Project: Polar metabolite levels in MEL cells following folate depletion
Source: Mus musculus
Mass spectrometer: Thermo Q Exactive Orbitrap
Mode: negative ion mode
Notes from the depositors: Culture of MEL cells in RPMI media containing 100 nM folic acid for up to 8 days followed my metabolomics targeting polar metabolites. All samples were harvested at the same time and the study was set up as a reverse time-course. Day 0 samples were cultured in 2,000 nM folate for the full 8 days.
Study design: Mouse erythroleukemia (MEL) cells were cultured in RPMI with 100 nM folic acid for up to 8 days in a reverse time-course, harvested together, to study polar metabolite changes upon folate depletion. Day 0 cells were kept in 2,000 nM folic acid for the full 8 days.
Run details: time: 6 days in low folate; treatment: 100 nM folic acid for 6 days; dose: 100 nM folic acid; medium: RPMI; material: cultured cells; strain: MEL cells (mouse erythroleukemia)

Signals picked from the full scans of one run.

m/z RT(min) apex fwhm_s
121.052 4.89 3.3e4 9
214.092 4.92 5.7e4 13
77.970 4.92 4.2e4 208
307.156 4.92 3.1e4 14
154.051 4.92 3.0e4 22
309.281 4.92 2.9e4 54
160.970 4.92 2.7e4 17
268.237 4.92 2.6e4 30
229.145 4.92 2.6e4 13
296.999 4.92 2.5e4 42
310.903 4.94 3.6e5 10
130.051 4.94 3.6e5 45
370.870 4.94 3.2e5 10
154.948 4.94 2.8e5 6
194.940 4.94 2.4e5 7
292.892 4.94 2.0e5 12
233.925 4.94 1.7e5 7
430.837 4.94 1.4e5 12
254.907 4.94 1.1e5 12
311.903 4.94 8.5e4 12
234.922 4.94 7.4e4 12
176.104 4.94 5.5e4 19
165.070 4.94 5.0e4 14
196.011 4.94 4.6e4 156
167.071 4.94 4.1e4 14
211.135 4.94 3.8e4 59
227.130 4.94 3.0e4 7
151.052 4.94 2.9e4 32
156.076 4.97 1.5e5 16
174.955 4.97 9.5e4 12
204.065 4.97 6.2e4 14
341.197 4.97 3.7e4 146
137.967 4.97 3.5e4 15
200.174 4.97 3.2e4 108
385.094 4.97 3.2e4 16
192.104 4.97 3.1e4 36
220.179 4.97 2.4e4 9
148.008 4.99 2.6e5 36
344.148 4.99 6.7e4 35
118.958 4.99 5.7e4 197
197.959 4.99 5.6e4 35
140.072 4.99 3.3e4 29
372.027 4.99 3.2e4 25
129.031 4.99 3.0e4 27
190.019 4.99 2.7e4 17
174.013 4.99 2.4e4 32
138.056 5.01 2.8e4 13
338.090 5.01 2.5e4 10
156.952 5.01 2.5e4 13
260.929 5.01 2.5e4 28
107.934 5.04 3.8e4 127
288.121 5.04 3.8e4 44
245.078 5.04 3.4e4 52
127.898 5.04 3.0e4 10
241.145 5.04 2.7e4 25
252.111 5.06 4.3e4 19
238.010 5.06 2.7e4 32
297.048 5.06 2.6e4 13
124.052 5.09 3.5e4 19
172.002 5.09 3.3e4 22
187.134 5.09 2.4e4 10
173.046 5.11 1.5e5 44
94.993 5.11 1.0e5 113
181.051 5.11 9.2e4 36
188.021 5.11 9.0e4 67
873.677 5.11 2.7e4 17
220.888 5.13 3.2e4 28
127.040 5.13 3.0e4 57
197.083 5.13 2.7e4 38
94.951 5.13 2.5e4 10
146.018 5.13 2.5e4 18
232.925 5.16 3.6e5 6
194.940 5.16 1.1e5 6
233.925 5.16 6.1e4 15
173.119 5.16 4.0e4 62
229.145 5.16 2.5e4 7
172.099 5.16 2.4e4 22
125.901 5.18 6.0e4 13
822.583 5.18 3.1e4 28
129.015 5.21 5.6e4 13
336.871 5.21 3.1e4 10
180.016 5.21 2.9e4 15
122.033 5.21 2.6e4 29
189.078 5.21 2.5e4 19
95.012 5.23 3.7e4 62
216.088 5.26 4.7e4 44
258.968 5.26 4.3e4 28
132.868 5.26 3.5e4 26
137.105 5.28 4.9e5 6
91.040 5.28 2.1e5 17
84.951 5.28 6.5e4 29
272.884 5.28 5.1e4 67
140.036 5.28 4.0e4 23
226.084 5.31 2.4e5 19
256.971 5.31 1.2e5 26
100.012 5.31 3.1e4 29
82.954 5.33 1.9e5 28
187.073 5.33 5.2e4 25
125.900 5.33 4.6e4 13
209.990 5.35 5.3e4 75
145.034 5.35 4.1e4 74
129.026 5.35 3.3e4 20
289.993 5.35 3.3e4 20
372.027 5.35 2.8e4 16
140.048 5.38 1.1e5 19
251.016 5.38 4.4e4 51
191.011 5.38 4.3e4 23
178.018 5.38 3.6e4 39
275.169 5.38 3.1e4 31
113.061 5.38 3.1e4 26
128.981 5.38 2.4e4 25
160.950 5.40 1.7e5 61
112.041 5.40 7.3e4 81
274.982 5.40 3.0e4 16
269.027 5.43 7.6e4 35
299.260 5.43 3.6e4 45
154.038 5.43 3.2e4 19
307.156 5.43 2.9e4 26
275.003 5.43 2.7e4 32
96.978 5.45 4.8e5 27
130.083 5.45 1.6e5 9
129.025 5.45 7.5e4 32
223.135 5.45 3.4e4 54
241.109 5.45 3.1e4 10
310.879 5.45 3.0e4 26
260.130 5.45 3.0e4 43
212.166 5.45 2.9e4 31
313.005 5.45 2.7e4 12
311.151 5.45 2.7e4 39
144.976 5.47 3.7e5 145
293.998 5.47 2.2e5 82
130.082 5.47 2.1e5 10
328.046 5.47 9.5e4 48
217.084 5.47 7.6e4 74
281.152 5.47 7.6e4 27
250.040 5.47 7.4e4 66
251.004 5.47 4.9e4 12
235.954 5.47 3.7e4 35
128.072 5.47 3.4e4 10
201.078 5.47 3.1e4 29
226.076 5.47 3.0e4 16
220.147 5.47 2.9e4 58
145.984 5.47 2.9e4 22
261.150 5.47 2.6e4 25
114.020 5.50 2.7e5 75
131.085 5.50 1.2e5 22
459.329 5.50 9.4e4 240
126.020 5.50 8.0e4 68
168.051 5.50 5.7e4 95
136.108 5.50 5.5e4 23
201.114 5.50 3.7e4 61
467.195 5.50 3.6e4 30
187.062 5.50 2.5e4 20
112.052 5.50 2.5e4 20
304.105 5.52 7.5e4 13
371.976 5.52 7.3e4 32
320.897 5.52 6.6e4 12
248.081 5.52 5.6e4 36
283.165 5.52 3.8e4 12
281.177 5.52 2.9e4 36
215.093 5.52 2.8e4 39
395.391 5.52 2.5e4 31
158.083 5.55 1.0e5 17
156.944 5.55 7.8e4 197
250.146 5.55 4.2e4 216
180.016 5.55 3.5e4 17
255.125 5.55 3.1e4 68
339.328 5.55 3.1e4 23
145.087 5.55 2.9e4 17
220.179 5.55 2.8e4 33
136.102 5.57 3.1e5 20
146.046 5.57 7.9e4 26
88.996 5.57 4.3e4 20
485.187 5.57 4.2e4 19
296.991 5.57 3.8e4 27
381.204 5.57 3.3e4 19
351.114 5.57 3.1e4 20
130.048 5.59 7.3e4 16
130.136 5.59 7.2e4 19
156.031 5.59 7.1e4 56
347.044 5.59 5.9e4 19
303.201 5.59 4.0e4 10
208.078 5.59 3.4e4 27
245.048 5.59 3.2e4 19
175.062 5.59 3.1e4 40
130.093 5.62 2.5e5 19
114.936 5.62 1.1e5 6
130.095 5.62 1.0e5 19
330.132 5.62 3.7e4 12
499.202 5.62 3.4e4 23
193.087 5.62 3.3e4 51
207.140 5.62 3.3e4 10
193.072 5.64 2.5e5 17
242.008 5.64 4.3e4 38
219.078 5.64 3.9e4 19
226.109 5.64 3.3e4 38
139.052 5.64 3.2e4 62
381.375 5.64 3.2e4 29
154.999 5.64 3.1e4 52
341.197 5.64 2.9e4 23
